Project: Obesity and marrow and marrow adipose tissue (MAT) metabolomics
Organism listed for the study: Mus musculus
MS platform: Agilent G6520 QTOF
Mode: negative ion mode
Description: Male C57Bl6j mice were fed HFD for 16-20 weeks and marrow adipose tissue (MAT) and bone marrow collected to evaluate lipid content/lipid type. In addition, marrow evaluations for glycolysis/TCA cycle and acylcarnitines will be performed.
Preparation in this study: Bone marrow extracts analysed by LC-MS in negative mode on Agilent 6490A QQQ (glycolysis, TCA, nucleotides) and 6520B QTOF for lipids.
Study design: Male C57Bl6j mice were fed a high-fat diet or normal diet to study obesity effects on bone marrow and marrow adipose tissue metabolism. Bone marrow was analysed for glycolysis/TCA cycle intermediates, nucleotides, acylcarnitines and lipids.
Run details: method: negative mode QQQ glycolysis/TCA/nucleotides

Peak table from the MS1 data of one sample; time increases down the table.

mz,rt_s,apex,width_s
359.171,226,1.3e3,5
263.061,226,1.2e3,5
153.869,226,1.0e3,45
297.029,226,9.4e2,18
486.253,226,8.5e2,32
473.241,227,1.1e3,15
391.167,227,7.7e2,11
461.252,228,1.5e3,25
217.055,228,1.2e3,13
313.912,228,9.9e2,29
246.053,228,9.5e2,13
330.972,229,1.2e3,5
417.203,229,1.2e3,20
567.270,229,1.1e3,21
501.261,229,9.9e2,40
429.208,229,7.7e2,6
470.253,230,1.0e3,40
547.281,230,9.1e2,15
431.200,231,1.2e3,16
415.193,231,1.1e3,34
331.133,231,1.1e3,18
415.202,232,8.0e2,10
455.177,232,7.8e2,30
326.028,232,7.7e2,27
311.170,233,1.8e3,43
387.202,233,9.0e2,10
375.183,233,8.8e2,13
111.003,233,8.4e2,16
663.341,233,8.2e2,6
297.033,233,7.7e2,10
193.082,234,2.1e3,28
289.911,234,1.4e3,36
338.900,234,8.3e2,37
405.190,235,1.2e3,16
329.096,236,1.9e3,61
315.254,236,1.2e3,20
325.182,236,1.0e3,7
198.956,236,1.0e3,29
529.273,236,9.3e2,9
270.901,236,9.3e2,20
195.906,236,8.5e2,9
486.250,236,7.8e2,8
275.112,237,1.1e3,9
273.128,237,1.0e3,9
139.008,237,9.6e2,21
491.252,238,9.6e2,8
493.240,238,9.5e2,16
401.206,239,1.1e3,9
445.225,240,1.2e3,10
375.175,240,8.3e2,9
567.275,240,8.0e2,21
417.203,243,1.2e3,26
486.259,243,8.6e2,6
285.106,244,2.1e3,37
389.183,244,1.4e3,13
265.149,244,1.3e3,163
332.919,244,1.2e3,56
257.928,244,1.0e3,49
401.199,244,8.1e2,20
444.976,244,7.8e2,21
379.087,246,1.2e3,23
507.246,246,9.9e2,7
136.934,246,8.3e2,36
335.904,246,7.9e2,86
489.270,248,1.4e3,27
503.274,248,1.1e3,17
211.934,248,1.1e3,52
270.901,248,8.6e2,24
276.932,248,8.4e2,9
387.198,248,8.3e2,9
124.992,248,7.7e2,17
477.232,250,9.6e2,13
431.200,250,8.8e2,29
491.247,251,9.2e2,13
126.954,252,9.5e2,12
174.956,253,2.0e3,280
253.021,253,1.0e3,10
463.241,254,9.9e2,28
529.285,254,8.8e2,40
473.239,254,8.8e2,8
259.926,254,8.0e2,21
275.113,255,1.2e3,10
317.117,255,1.0e3,6
375.173,255,9.7e2,10
315.137,255,8.5e2,8
273.134,256,2.0e3,31
361.179,256,1.1e3,31
221.083,256,1.1e3,13
359.171,258,1.9e3,45
289.911,258,1.4e3,73
433.208,258,1.2e3,44
195.036,258,8.4e2,18
276.052,259,1.3e3,146
396.867,259,1.1e3,121
477.241,259,8.1e2,21
515.281,259,8.0e2,10
246.056,259,7.7e2,28
313.914,259,7.7e2,10
401.194,260,7.8e2,5
250.983,261,1.2e3,7
313.910,261,9.0e2,46
227.131,261,8.8e2,26
259.922,261,8.5e2,23
287.122,261,8.4e2,22
403.191,261,8.2e2,6
291.105,261,7.9e2,15
403.197,262,1.1e3,21
430.977,262,1.0e3,80
287.116,262,8.8e2,12
309.105,263,8.2e2,35
259.121,264,1.1e3,27
327.021,265,2.1e3,104
325.185,265,1.3e3,113
177.042,265,1.2e3,46
119.022,266,1.4e3,38
332.917,266,1.1e3,28
365.033,267,7.7e2,33
208.072,268,1.7e3,38
268.903,268,1.5e3,98
211.933,268,1.2e3,78
347.100,268,1.0e3,12
253.019,268,9.7e2,9
253.218,268,9.5e2,48
136.935,268,8.2e2,17
421.226,269,1.5e3,95
435.216,271,8.5e2,20
311.171,273,1.5e3,46
330.976,273,1.3e3,51
333.141,274,7.7e2,8
472.248,274,7.7e2,10
329.096,275,1.4e3,16
250.041,275,1.2e3,10
245.043,275,1.1e3,14
347.092,275,1.1e3,16
377.185,275,8.5e2,20
515.278,276,8.4e2,38
415.183,276,7.8e2,14
135.032,277,9.3e2,27
171.104,277,8.4e2,15
370.871,277,7.9e2,69
461.263,278,1.1e3,43
470.258,278,9.4e2,52
304.067,278,8.6e2,25
444.982,278,8.3e2,18
288.070,280,1.2e3,82
243.123,280,8.0e2,17
128.030,281,1.5e3,10
356.997,281,1.4e3,89
338.900,281,8.3e2,53
263.058,282,1.5e3,89
316.065,282,1.4e3,134
311.910,282,1.3e3,96
250.982,282,1.1e3,78
503.277,282,8.8e2,27
293.180,283,9.4e2,29
335.908,284,8.8e2,17
290.909,286,1.2e3,168
270.901,287,8.4e2,7
275.114,288,1.2e3,5
332.921,288,9.8e2,22
250.044,290,1.3e3,14
129.093,290,1.1e3,13
289.913,290,1.1e3,9
372.140,290,8.8e2,111
486.254,290,8.1e2,78
317.108,291,9.4e2,12
375.171,291,8.9e2,31
257.932,291,8.0e2,8
301.131,291,7.8e2,5
180.992,292,1.5e3,82
198.956,292,1.1e3,82
330.977,293,1.3e3,28
356.998,293,1.3e3,27
269.250,293,9.3e2,9
377.182,294,9.1e2,9
270.908,294,7.8e2,7
212.931,295,1.0e3,97
61.989,295,7.8e2,7
171.140,296,9.7e2,7
517.270,296,8.0e2,31
341.039,297,8.5e2,7
327.018,299,1.8e3,11
275.111,299,1.0e3,9
155.866,299,8.1e2,24
250.040,300,1.1e3,9
195.036,301,8.9e2,17
489.279,301,8.3e2,12
470.260,301,7.8e2,10
209.070,302,1.2e3,7
177.042,304,1.3e3,11
301.134,304,9.6e2,17
341.035,305,1.1e3,107
335.905,305,8.2e2,28
317.114,305,8.2e2,13
253.222,306,8.9e2,11
253.019,306,8.5e2,9
313.912,307,1.2e3,8
293.180,307,1.0e3,95
309.107,307,9.1e2,8
245.103,308,8.7e2,9
